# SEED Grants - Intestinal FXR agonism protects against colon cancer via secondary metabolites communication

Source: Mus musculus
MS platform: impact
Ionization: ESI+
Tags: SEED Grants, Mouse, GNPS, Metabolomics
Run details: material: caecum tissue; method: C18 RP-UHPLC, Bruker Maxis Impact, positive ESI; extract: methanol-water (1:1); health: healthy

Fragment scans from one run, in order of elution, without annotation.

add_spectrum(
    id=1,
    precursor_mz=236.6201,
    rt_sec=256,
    mzs=np.array([116.0480,144.0440,146.0595,153.0663,165.0707,166.0753,167.0809,172.0391,180.0819,181.0880,182.0961,183.1033,184.1078,198.0682,199.0734]),
    intensities=np.array([4.4,5.8,5.9,3.8,12.6,24.8,7.1,14.6,6.4,11.1,100.0,72.6,14.8,14.5,8.1])
)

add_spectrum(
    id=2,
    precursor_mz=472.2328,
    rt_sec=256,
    mzs=np.array([182.0961,183.1017,184.1053]),
    intensities=np.array([100.0,82.6,10.6])
)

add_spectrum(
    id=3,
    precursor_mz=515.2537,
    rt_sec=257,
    mzs=np.array([196.1115,197.1167,210.0917,210.1273,211.0957,211.1331,212.1382,213.1402,227.1263,512.2504,513.2657]),
    intensities=np.array([15.5,13.4,17.4,100.0,12.3,94.9,19.5,3.4,4.0,3.3,4.8])
)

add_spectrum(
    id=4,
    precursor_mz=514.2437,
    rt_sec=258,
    mzs=np.array([182.0979,196.1127,197.1172,198.1184,210.0910,210.1276,211.0972,211.1339,212.1071,212.1350,223.1214,224.1281,226.1226,227.1279,252.1009,270.1107,512.2438]),
    intensities=np.array([5.1,14.9,8.0,4.0,11.9,100.0,11.6,86.8,3.4,10.9,4.9,4.6,7.7,7.2,4.2,3.5,4.3])
)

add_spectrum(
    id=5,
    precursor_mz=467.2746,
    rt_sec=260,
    mzs=np.array([121.0393,137.0442,139.0506,158.1077,180.0828,182.0965,183.1017,193.1224,211.1385,449.2581,467.2750]),
    intensities=np.array([5.1,4.4,38.6,3.1,3.4,100.0,88.7,5.5,3.3,7.4,23.2])
)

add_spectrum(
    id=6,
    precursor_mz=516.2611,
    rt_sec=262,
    mzs=np.array([166.0792,182.0950,183.1073,195.1029,196.1106,197.1159,210.0919,210.1276,211.0965,211.1327,212.1022,212.1375,226.1213,227.1281,228.1277]),
    intensities=np.array([3.3,3.1,3.8,5.8,25.7,11.2,52.9,70.7,44.4,100.0,7.0,8.6,21.3,21.1,4.0])
)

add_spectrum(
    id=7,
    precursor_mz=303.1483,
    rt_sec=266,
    mzs=np.array([106.0709,119.0728,120.0784,131.0712,132.0805,158.0949,165.1042,169.0965,183.1063,195.1007,196.1122,197.1184,198.1224,210.1280,211.1329,212.1434,224.1054,231.1469,237.0696,282.0298,286.1644]),
    intensities=np.array([4.8,17.3,5.0,3.8,6.1,5.9,6.8,3.9,4.7,4.5,100.0,64.0,17.6,35.4,50.5,16.7,3.6,3.0,3.7,3.3,4.7])
)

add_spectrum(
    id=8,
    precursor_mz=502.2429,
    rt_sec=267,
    mzs=np.array([180.0822,182.0997,183.1009,196.1117,197.1180,198.1205,210.1271,211.1345,212.1346,213.1131,317.0649]),
    intensities=np.array([3.2,3.6,8.2,100.0,70.3,12.8,6.9,12.4,3.7,5.1,5.1])
)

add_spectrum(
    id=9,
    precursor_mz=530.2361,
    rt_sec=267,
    mzs=np.array([110.0719,144.0459,174.0618,175.0827,176.0710,182.0963,183.0784,183.1010,184.1033,188.0680,190.1272,196.1082,197.1170,198.1236,207.0552,207.0839,209.0856,214.0708,223.0678,224.1076,225.1125,226.1155,257.1382,271.0566,289.7662,303.1348,305.1424,330.1172,366.2074,382.1769,449.1866,495.2878,513.3140,519.1718,523.7185,528.2741]),
    intensities=np.array([4.6,4.2,4.4,4.3,4.6,37.3,5.5,30.8,5.3,4.3,4.2,14.2,12.4,4.0,4.2,5.6,4.7,4.7,4.8,100.0,68.8,5.0,4.3,5.3,6.1,4.0,4.1,5.8,4.7,4.2,4.2,4.3,4.1,5.7,4.2,4.1])
)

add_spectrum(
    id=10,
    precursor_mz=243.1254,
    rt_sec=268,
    mzs=np.array([162.0544,169.0890,170.0959,181.0856,182.0963,183.1020,184.1062,196.1113,197.1166]),
    intensities=np.array([4.1,4.2,5.7,7.1,100.0,42.4,6.4,20.1,24.4])
)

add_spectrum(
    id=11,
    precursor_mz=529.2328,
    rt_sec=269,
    mzs=np.array([182.0962,183.1016,184.0880,224.1067,225.1123,226.1149]),
    intensities=np.array([35.1,18.1,7.7,100.0,74.7,8.6])
)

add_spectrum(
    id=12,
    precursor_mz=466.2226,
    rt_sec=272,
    mzs=np.array([109.0669,130.0403,133.0970,137.0473,139.0457,156.0409,175.1119,178.1172,181.0995,182.0937,183.1031,185.1340,193.1181,195.1471,196.1119,197.1178,198.1195,209.0804,211.1285,233.2238,235.1461,237.1133,238.1220,255.1231,264.1093,265.1841,293.2108,293.9870,299.0157,308.6684,333.0663,377.1926,446.2558,450.2764,466.2255]),
    intensities=np.array([3.0,3.5,4.2,15.5,4.3,3.5,6.3,3.1,3.1,20.5,22.6,3.1,9.5,3.2,64.6,100.0,14.2,3.3,5.1,3.9,3.6,7.1,4.1,4.3,4.6,4.4,12.3,3.8,3.4,3.9,3.1,3.6,3.3,4.0,7.5])
)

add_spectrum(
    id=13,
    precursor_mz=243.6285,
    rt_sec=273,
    mzs=np.array([91.0473,92.0528,99.0624,116.0484,144.0436,146.0587,154.0761,163.0604,165.0675,166.0753,167.0753,169.0877,172.0392,173.0420,180.0809,181.0881,182.0961,183.1016,184.1063,195.1049,196.1120,197.1178,198.1206,199.0986,200.1066]),
    intensities=np.array([18.6,3.8,8.8,8.1,16.7,4.2,4.2,4.6,3.3,6.8,3.2,3.6,38.5,4.9,10.1,11.2,100.0,60.9,7.4,5.1,82.9,74.5,8.0,9.3,6.7])
)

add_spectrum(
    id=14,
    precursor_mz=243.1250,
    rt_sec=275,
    mzs=np.array([91.0484,116.0483,117.0550,144.0432,146.0600,147.0486,147.0599,155.0839,163.0596,165.0702,166.0769,167.0779,169.0856,170.0741,172.0398,179.0755,180.0811,181.0887,182.0957,183.1020,184.1043,195.1053,196.1110,197.1173,198.1194,199.0966,200.1013]),
    intensities=np.array([18.3,8.9,3.7,14.6,3.4,3.1,3.3,6.7,3.9,5.7,4.5,5.0,5.2,3.4,21.8,4.2,7.6,8.4,100.0,67.8,14.0,4.2,71.6,60.8,7.8,6.5,8.0])
)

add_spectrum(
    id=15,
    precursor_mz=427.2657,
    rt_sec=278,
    mzs=np.array([111.0820,119.0847,121.1042,135.0837,143.0845,145.1008,148.0037,159.1201,164.0919,175.1475,181.1100,193.0963,194.1666,195.1194,196.1151,197.1344,201.0425,211.1522,215.1447,219.1311,227.1702,250.0656,267.0864,269.1070,272.1684,305.9949,335.2318,336.2403,353.2418,354.2565,356.2700,371.2517,372.2630,373.2708,386.1135,404.0667]),
    intensities=np.array([49.4,30.1,28.4,28.4,30.7,32.8,32.2,71.1,31.3,34.2,31.6,35.7,29.0,38.3,44.2,44.4,33.9,41.0,45.3,39.8,32.8,31.0,29.0,53.3,29.2,29.2,33.3,52.1,84.5,35.4,33.0,100.0,79.6,41.0,52.9,29.0])
)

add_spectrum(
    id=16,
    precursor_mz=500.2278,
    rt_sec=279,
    mzs=np.array([182.0962,183.0818,183.1010,184.0859,210.0914,211.0970,212.0996]),
    intensities=np.array([10.8,4.8,7.9,5.7,88.9,100.0,11.6])
)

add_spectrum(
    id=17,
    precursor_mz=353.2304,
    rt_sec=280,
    mzs=np.array([84.0795,95.0837,101.0599,110.0738,131.0844,135.1136,146.0724,167.0270,173.0270,176.1518,185.1231,187.1437,191.1443,195.1427,197.1294,203.1419,211.1486,213.1629,215.1786,217.2411,225.1209,226.1436,226.1705,250.7955,251.0945,253.1580,260.0013,277.0986,287.2004,290.9212,295.1024,302.1298,307.1891,335.2132,351.2134,353.2291]),
    intensities=np.array([5.0,4.4,4.0,4.3,3.6,4.8,3.6,4.0,3.7,7.0,3.6,4.8,4.0,4.4,3.7,4.7,6.4,6.0,4.7,4.9,3.6,3.8,4.3,3.7,8.7,3.8,3.7,4.1,3.9,3.8,3.8,4.5,4.3,5.2,11.7,100.0])
)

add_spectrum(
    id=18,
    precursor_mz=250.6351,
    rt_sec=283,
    mzs=np.array([146.0597,163.0623,181.0890,182.0945,196.1118,197.1175,198.1215,210.1279,211.1335]),
    intensities=np.array([3.1,5.9,4.0,6.0,100.0,64.5,10.9,6.9,9.2])
)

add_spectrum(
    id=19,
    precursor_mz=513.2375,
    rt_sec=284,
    mzs=np.array([182.0960,183.0797,183.1015,184.0853,224.1066,225.1119,226.1162]),
    intensities=np.array([31.1,7.7,15.5,3.6,100.0,50.8,4.8])
)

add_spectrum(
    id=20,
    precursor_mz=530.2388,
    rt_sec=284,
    mzs=np.array([182.0958,183.0805,183.1018,184.0870,224.1069,225.1123,226.1164,241.1072]),
    intensities=np.array([32.3,9.4,20.7,6.0,100.0,71.5,8.6,3.0])
)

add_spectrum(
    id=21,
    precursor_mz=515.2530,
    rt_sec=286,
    mzs=np.array([178.0885,182.0965,183.0819,183.1028,211.0967,211.1324,224.1065,225.1119,226.0877,226.1161,440.2975]),
    intensities=np.array([3.5,42.3,8.3,16.1,3.6,3.7,100.0,38.4,3.2,6.9,3.8])
)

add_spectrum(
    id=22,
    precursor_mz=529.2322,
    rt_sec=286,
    mzs=np.array([158.0605,168.0904,182.0957,183.1016,184.0839,196.1158,198.0965,211.0974,224.1064,225.1125,226.1139,240.1006,241.1063,242.1051,270.1100]),
    intensities=np.array([3.4,4.0,27.6,13.9,5.1,4.3,3.4,6.3,100.0,52.0,7.7,20.0,13.4,3.8,6.2])
)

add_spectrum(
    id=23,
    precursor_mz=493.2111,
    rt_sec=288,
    mzs=np.array([124.0475,147.0745,159.1132,162.0927,163.0971,174.1335,182.0988,193.1169,196.1127,196.1433,197.1158,208.0965,210.1284,211.1305,224.1075,224.1482,225.1102,238.1254,276.1888,290.1506,306.1407,341.8075,355.1256,395.2419,412.2282,429.2273,443.2194,447.2354,448.2357,449.2367,449.2739,465.2514,466.2605,473.7220,483.2614,491.3158]),
    intensities=np.array([4.1,4.0,5.0,7.6,3.7,4.1,8.5,4.2,17.2,3.4,7.4,10.8,100.0,11.8,9.2,5.0,8.7,3.5,5.3,3.5,4.2,4.5,3.6,5.2,3.4,10.5,3.5,10.1,4.8,4.4,5.2,13.2,5.6,3.6,5.7,3.9])
)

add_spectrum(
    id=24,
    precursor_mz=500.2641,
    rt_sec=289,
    mzs=np.array([196.1118,197.1176,210.1274,211.1332,212.1366,500.2633]),
    intensities=np.array([22.5,15.0,100.0,91.8,12.5,7.4])
)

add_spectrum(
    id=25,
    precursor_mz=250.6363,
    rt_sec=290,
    mzs=np.array([98.0557,106.0700,144.0448,163.0612,165.0678,166.0762,172.0391,181.0866,182.0938,183.1030,195.1041,196.1121,197.1180,198.1225,210.1255,211.1331,213.1140]),
    intensities=np.array([31.7,9.9,4.1,4.6,3.7,3.1,5.6,3.5,4.4,3.5,4.0,100.0,65.2,9.0,19.4,13.5,4.5])
)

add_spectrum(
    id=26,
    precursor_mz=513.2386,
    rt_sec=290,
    mzs=np.array([182.0962,183.1015,184.0869,224.1069,225.1126,226.1165]),
    intensities=np.array([21.7,14.2,3.8,100.0,59.1,6.9])
)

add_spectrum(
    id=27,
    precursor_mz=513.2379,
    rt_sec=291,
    mzs=np.array([182.0959,183.0808,183.1012,184.0868,224.1070,225.1125,226.1158]),
    intensities=np.array([27.8,6.7,15.7,3.7,100.0,57.7,4.7])
)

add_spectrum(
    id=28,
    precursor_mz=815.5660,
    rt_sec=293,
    mzs=np.array([245.1533,253.1581,271.1700,272.1741,297.1852,317.2238,335.2365,336.2393,337.2500,353.2471,354.2513,355.2634,356.2650,371.2580,372.2612,373.2739,374.2762,389.2688,390.2737,391.2794]),
    intensities=np.array([11.6,5.2,15.2,3.8,4.0,7.6,30.0,8.3,7.6,100.0,24.8,68.4,17.6,46.0,12.6,51.1,13.9,35.9,7.4,4.3])
)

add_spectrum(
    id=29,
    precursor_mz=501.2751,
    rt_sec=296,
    mzs=np.array([182.0956,183.0790,183.1034,187.1481,196.1116,197.1174,198.1215,210.0917,210.1274,211.0972,211.1333,212.0992,212.1367,486.2552,498.2672,499.2655,501.2737]),
    intensities=np.array([15.0,6.1,5.4,3.3,100.0,44.0,6.6,95.5,95.7,55.4,58.4,9.8,7.3,6.7,4.3,6.3,77.6])
)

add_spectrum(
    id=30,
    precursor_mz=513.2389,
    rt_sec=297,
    mzs=np.array([182.0964,183.0805,184.0872,224.1069,225.1130,226.1164]),
    intensities=np.array([11.1,19.0,15.5,100.0,89.4,13.5])
)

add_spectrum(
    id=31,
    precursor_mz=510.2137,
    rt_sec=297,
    mzs=np.array([182.0963,183.0806,183.0996,184.0864,224.1067,225.1131,226.1148]),
    intensities=np.array([11.9,17.3,11.3,5.7,100.0,35.4,3.4])
)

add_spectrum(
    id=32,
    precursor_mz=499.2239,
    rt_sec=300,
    mzs=np.array([196.1115,197.1179,198.1211,210.0926,210.1277,211.0977,211.1332,212.1371]),
    intensities=np.array([41.1,25.1,3.2,7.7,94.6,8.0,100.0,18.5])
)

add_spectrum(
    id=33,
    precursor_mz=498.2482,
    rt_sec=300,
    mzs=np.array([196.1116,197.1180,210.1273,211.1333,212.1366]),
    intensities=np.array([22.5,18.0,87.7,100.0,12.1])
)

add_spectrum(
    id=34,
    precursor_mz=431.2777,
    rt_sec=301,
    mzs=np.array([91.0563,105.0752,112.0782,125.1105,131.9565,141.0665,142.8840,148.1193,161.1242,175.1197,177.0522,192.0662,201.1533,220.0994,222.1194,235.1272,239.1861,248.0764,278.0620,285.2203,315.2440,321.9990,325.0094,330.1918,331.2068,335.3269,341.1402,369.1946,395.3346,402.1535,404.1070,410.2497,413.2242,429.2172,429.2587,431.2786]),
    intensities=np.array([7.2,5.8,5.8,6.2,7.4,5.6,5.4,5.4,6.2,7.0,5.6,8.2,8.6,7.0,5.6,5.8,7.3,5.8,7.5,6.0,7.7,5.6,5.5,7.8,5.5,5.7,5.5,8.3,6.7,6.5,5.8,6.2,6.0,6.9,15.0,100.0])
)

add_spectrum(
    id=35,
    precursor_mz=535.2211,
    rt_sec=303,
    mzs=np.array([105.0699,157.0662,159.1191,180.0930,182.0951,183.1005,189.1690,225.1101,235.1559,245.0642,253.1925,262.0527,263.0572,264.0620,299.1092,302.0836,311.2090,380.1859,390.2852,399.3234,435.2927,445.3013,498.3208,516.3340,517.3362,518.3387]),
    intensities=np.array([3.1,3.2,4.3,3.3,42.3,19.8,3.0,3.1,3.4,4.2,3.1,100.0,48.9,4.3,3.3,3.1,3.0,3.0,4.7,5.4,3.0,3.4,5.1,13.9,7.0,3.8])
)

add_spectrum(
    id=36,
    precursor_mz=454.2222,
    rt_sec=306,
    mzs=np.array([182.0959,183.1021,184.1072]),
    intensities=np.array([100.0,82.7,10.5])
)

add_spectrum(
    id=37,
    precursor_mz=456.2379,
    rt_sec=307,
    mzs=np.array([182.0955,183.1009,184.1066]),
    intensities=np.array([100.0,97.2,18.0])
)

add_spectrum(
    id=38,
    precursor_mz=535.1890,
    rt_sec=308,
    mzs=np.array([182.0956,183.1019,184.1063,262.0529,263.0576,264.0591]),
    intensities=np.array([100.0,97.3,7.2,41.5,30.0,4.2])
)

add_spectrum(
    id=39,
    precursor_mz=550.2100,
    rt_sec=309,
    mzs=np.array([194.0957,195.1023,196.1091,197.1080,212.1082,213.1109,276.0680,277.0735,278.0733,279.0695]),
    intensities=np.array([38.9,68.8,35.2,4.1,9.7,3.7,99.3,100.0,12.1,3.3])
)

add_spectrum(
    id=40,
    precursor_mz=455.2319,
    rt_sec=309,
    mzs=np.array([149.0979,182.0962,183.1010,184.1075]),
    intensities=np.array([3.2,100.0,65.4,13.0])
)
